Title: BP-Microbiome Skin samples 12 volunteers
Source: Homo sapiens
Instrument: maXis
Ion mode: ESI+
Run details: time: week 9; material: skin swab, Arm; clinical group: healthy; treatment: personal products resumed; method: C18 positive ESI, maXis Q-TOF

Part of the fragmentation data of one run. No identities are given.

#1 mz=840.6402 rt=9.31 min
Peak m/z  Intensity
108.091   51
115.107   45
155.112   50
217.187   47
226.954   74
227.200   999
228.203   176
230.211   45
271.187   44
281.254   54
282.812   46
293.138   51
325.298   45
370.365   45
388.217   45
706.651   48
745.825   47
791.113   74
818.805   60
836.609   45
838.185   45
840.640   363

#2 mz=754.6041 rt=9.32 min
Peak m/z  Intensity
108.087   257
113.062   334
171.140   390
172.137   249
177.112   480
201.104   326
255.229   510
283.262   999
284.154   309
299.238   283
420.949   257
433.775   253
453.368   283
467.323   270
549.685   249
589.458   249
653.833   253
654.965   266
750.661   261
751.639   352
751.658   309
754.600   369

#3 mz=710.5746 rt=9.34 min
Peak m/z  Intensity
117.089   676
133.083   389
171.135   529
199.172   771
233.173   411
239.044   411
285.278   419
322.829   389
369.792   419
373.167   478
403.267   521
439.983   441
446.814   397
530.875   441
544.774   455
551.341   411
563.374   397
601.364   433
621.408   389
654.932   500
708.514   705
710.574   999

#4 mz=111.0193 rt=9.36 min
Peak m/z  Intensity
99.514    999
100.513   170
108.515   420
109.513   569

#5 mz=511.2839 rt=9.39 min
Peak m/z  Intensity
129.965   274
142.938   999
160.946   165
162.943   192
173.076   203
174.938   203
202.893   173
208.949   169
226.958   394
247.205   169
262.903   188
279.236   173
284.181   199
284.808   169
381.319   270
439.378   165
444.866   184
486.726   176
495.391   188
500.354   285
508.830   169
511.284   383

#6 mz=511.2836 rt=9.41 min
Peak m/z  Intensity
82.943    208
89.057    192
142.939   999
144.936   192
152.902   220
177.112   204
184.889   179
210.910   208
226.953   298
230.027   245
283.167   196
295.919   179
306.904   212
322.900   200
343.137   265
361.346   188
362.765   269
371.173   220
465.799   179
493.393   285
493.486   228
511.279   281

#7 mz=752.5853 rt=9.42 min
Peak m/z  Intensity
95.082    144
157.119   115
158.964   102
184.889   95
186.123   93
216.920   159
227.201   999
228.206   179
253.882   104
255.230   133
284.272   91
318.234   100
327.906   130
352.853   102
473.221   104
516.378   100
521.981   93
572.408   97
640.966   106
741.900   93
750.633   157
752.588   577

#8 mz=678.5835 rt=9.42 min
Peak m/z  Intensity
176.139   194
177.109   201
199.167   278
222.133   235
226.954   191
227.198   365
238.921   231
255.232   861
255.291   188
256.238   329
269.252   409
301.219   198
310.855   191
311.304   225
323.179   228
342.769   245
464.717   211
511.281   271
511.313   208
511.344   194
568.055   208
678.586   999

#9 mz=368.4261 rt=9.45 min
Peak m/z  Intensity
80.947    123
101.058   272
135.003   84
178.904   116
184.888   289
184.907   107
185.891   121
201.065   14
203.088   14
203.131   82
205.193   68
234.995   102
252.876   212
263.993   107
267.175   140
298.867   42
300.274   123
324.327   95
349.214   91
365.834   70
366.142   158
368.423   999

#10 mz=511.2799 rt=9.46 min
Peak m/z  Intensity
81.030    273
88.976    289
107.969   331
113.134   284
133.086   358
142.936   999
158.968   384
160.942   258
175.960   363
184.891   279
187.152   279
203.128   242
215.094   263
228.886   279
242.852   337
254.910   342
271.265   337
284.188   268
309.815   263
370.350   247
381.329   315
467.366   268

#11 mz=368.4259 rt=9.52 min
Peak m/z  Intensity
82.941    58
101.062   70
107.970   73
132.987   114
158.964   75
184.890   112
191.180   77
200.952   108
204.920   112
217.113   61
226.956   58
252.874   135
259.289   54
261.175   96
301.208   61
320.857   68
324.803   96
328.061   70
353.204   84
366.140   105
366.371   54
368.425   999

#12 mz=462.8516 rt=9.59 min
Peak m/z  Intensity
90.980    311
91.979    322
158.965   999
183.208   83
224.900   222
226.951   871
226.986   200
227.953   194
234.036   33
268.972   200
294.931   172
340.799   178
346.778   283
397.792   183
424.743   33
429.678   33
457.288   178
461.194   200
461.297   328

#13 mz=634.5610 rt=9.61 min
Peak m/z  Intensity
146.816   114
147.055   127
151.096   125
155.103   157
206.962   146
214.122   129
226.947   208
255.232   999
256.239   262
281.251   234
283.256   116
283.289   135
389.329   116
407.329   127
465.731   129
467.534   122
468.829   125
568.904   131
581.390   153
618.538   129
632.495   120
634.561   310

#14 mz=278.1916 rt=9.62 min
Peak m/z  Intensity
82.945    999
117.064   749
117.957   640
155.083   983
177.069   671
193.101   718
218.913   265
225.957   94
233.138   515
237.893   749

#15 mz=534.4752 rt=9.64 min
Peak m/z  Intensity
80.951    245
111.117   241
144.083   276
171.139   999
184.889   226
199.171   831
200.119   249
226.960   214
230.960   214
256.232   210
270.915   260
284.289   222
296.175   287
296.870   253
313.074   245
352.793   199
354.820   249
391.340   222
428.377   222
489.819   191
532.313   237
534.477   329

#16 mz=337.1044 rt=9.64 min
Peak m/z  Intensity
101.058   472
132.987   383
203.049   178
214.113   287
228.892   144
282.311   41
296.336   459
318.206   205
320.288   417
324.790   41
337.103   999

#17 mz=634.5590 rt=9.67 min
Peak m/z  Intensity
158.965   196
206.068   203
212.177   213
216.049   192
227.207   227
228.198   290
255.236   999
256.232   265
297.820   203
298.877   234
300.836   227
330.865   238
342.272   227
384.356   189
398.812   189
420.795   199
428.739   213
498.908   210
541.758   185
573.355   241
632.823   290
634.560   217

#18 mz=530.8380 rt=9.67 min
Peak m/z  Intensity
90.979    666
132.989   571
158.967   547
185.890   357
190.898   880
226.952   999
227.967   611
250.863   278
284.815   301
296.864   436
309.283   389
348.861   325
362.931   516
376.960   301
393.033   278
405.273   619
510.459   349
511.466   278
515.249   349
517.549   444
528.409   357
528.441   341

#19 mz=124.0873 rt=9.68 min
Peak m/z  Intensity
123.089   89
123.964   233
124.035   238
124.087   999

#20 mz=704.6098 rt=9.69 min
Peak m/z  Intensity
99.080    283
99.111    269
172.115   278
226.953   511
235.184   283
253.224   292
269.249   265
281.245   999
281.293   287
282.250   630
283.270   319
284.810   274
308.207   310
328.245   310
396.378   269
426.732   274
431.984   333
669.464   429
669.999   292
702.453   297
702.519   406
704.608   817

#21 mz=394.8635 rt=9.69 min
Peak m/z  Intensity
80.949    366
90.943    473
90.979    500
158.966   999
172.118   473
173.116   455
186.889   598
190.899   642
215.135   116
225.882   259
226.946   490
226.965   339
227.963   616
228.871   214
252.882   437
261.104   366
322.250   794
344.678   455
351.849   196
377.094   384
377.318   375
393.033   455

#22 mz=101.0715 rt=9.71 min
Peak m/z  Intensity
100.077   666
101.072   999
101.154   255
101.290   186

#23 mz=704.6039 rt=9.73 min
Peak m/z  Intensity
95.082    460
117.088   415
159.132   402
177.114   506
184.891   396
226.951   551
227.151   389
281.248   843
285.278   389
295.262   435
296.870   389
311.291   513
323.265   383
332.838   493
369.884   513
425.911   383
432.861   389
492.753   415
505.316   422
669.462   519
687.575   551
704.601   999

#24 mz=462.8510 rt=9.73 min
Peak m/z  Intensity
82.988    378
90.976    462
107.967   747
113.133   999
158.966   395
161.015   353
161.086   462
183.214   411
184.889   369
222.898   512
226.951   604
243.950   344
260.902   344
270.974   428
294.934   747
295.102   369
302.863   403
320.234   596
326.903   420
329.254   453
393.289   411
444.192   395

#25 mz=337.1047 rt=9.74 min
Peak m/z  Intensity
132.072   327
132.985   241
151.096   350
188.116   333
200.950   333
206.005   184
233.866   34
239.253   293
252.879   155
255.110   241
260.244   34
263.061   34
269.872   310
306.893   195
308.923   281
319.281   390
319.306   270
320.287   230
324.753   339
335.215   350
337.104   999

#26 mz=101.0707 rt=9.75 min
Peak m/z  Intensity
78.651    596
79.500    951
82.939    983
101.073   999

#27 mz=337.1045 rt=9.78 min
Peak m/z  Intensity
83.880    84
90.977    999
184.888   521
190.903   844
226.001   563
314.235   295
319.281   338
320.280   704
330.806   197
335.181   507
335.239   717

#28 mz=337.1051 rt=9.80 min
Peak m/z  Intensity
134.087   337
134.104   166
172.980   263
180.071   257
208.917   308
251.081   194
268.095   131
269.862   257
335.244   234
337.105   999

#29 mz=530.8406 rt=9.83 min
Peak m/z  Intensity
158.967   371
183.136   330
184.888   214
226.952   999
227.960   324
239.112   324
239.139   309
257.241   173
260.902   209
273.019   167
288.777   167
294.941   199
296.883   314
310.077   188
332.874   267
336.810   188
362.923   225
414.752   173
486.857   157
493.415   261
528.399   152
528.546   335

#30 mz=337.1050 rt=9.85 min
Peak m/z  Intensity
179.884   660
184.978   140
198.987   429
226.950   462
235.175   520
270.084   173
295.877   429
309.147   330
337.102   999

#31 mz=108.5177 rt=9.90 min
Peak m/z  Intensity
99.509    999

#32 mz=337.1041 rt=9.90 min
Peak m/z  Intensity
199.007   210
200.966   345
226.953   240
267.094   99
273.243   234
312.859   259
319.285   240
330.391   160
335.298   339
337.104   999

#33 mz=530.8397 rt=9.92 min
Peak m/z  Intensity
91.076    284
107.971   322
120.987   188
140.092   364
158.965   213
200.865   217
213.749   309
226.951   999
227.950   276
228.958   176
256.970   201
269.869   213
280.204   184
295.207   293
346.781   301
362.927   389
365.146   276
392.946   205
397.879   188
414.942   238
480.740   184
528.961   230

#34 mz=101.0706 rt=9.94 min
Peak m/z  Intensity
85.064    205
101.071   999

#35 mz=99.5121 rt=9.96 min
Peak m/z  Intensity
88.004    390
88.024    999
96.011    397
96.972    311
98.006    251

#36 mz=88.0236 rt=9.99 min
Peak m/z  Intensity
79.017    217
88.023    999

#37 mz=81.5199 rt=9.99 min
Peak m/z  Intensity
79.018    999

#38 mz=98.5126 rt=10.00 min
Peak m/z  Intensity
75.016    23
77.999    72
86.004    35
87.004    999
88.004    28
88.023    217
88.948    21
89.076    22
89.950    21
90.009    27
94.956    27
96.010    608
97.010    49

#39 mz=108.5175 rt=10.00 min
Peak m/z  Intensity
76.997    77
78.001    110
82.993    105
86.005    138
87.003    999
88.987    94
89.937    51
90.946    438
91.115    77
95.011    335
96.009    955
98.014    213
99.013    175
104.017   157
105.011   112

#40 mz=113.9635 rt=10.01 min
Peak m/z  Intensity
87.002    190
102.010   190
111.014   91
111.993   234
113.963   999

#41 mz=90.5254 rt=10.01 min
Peak m/z  Intensity
78.976    42
79.018    208
87.004    218
88.022    999
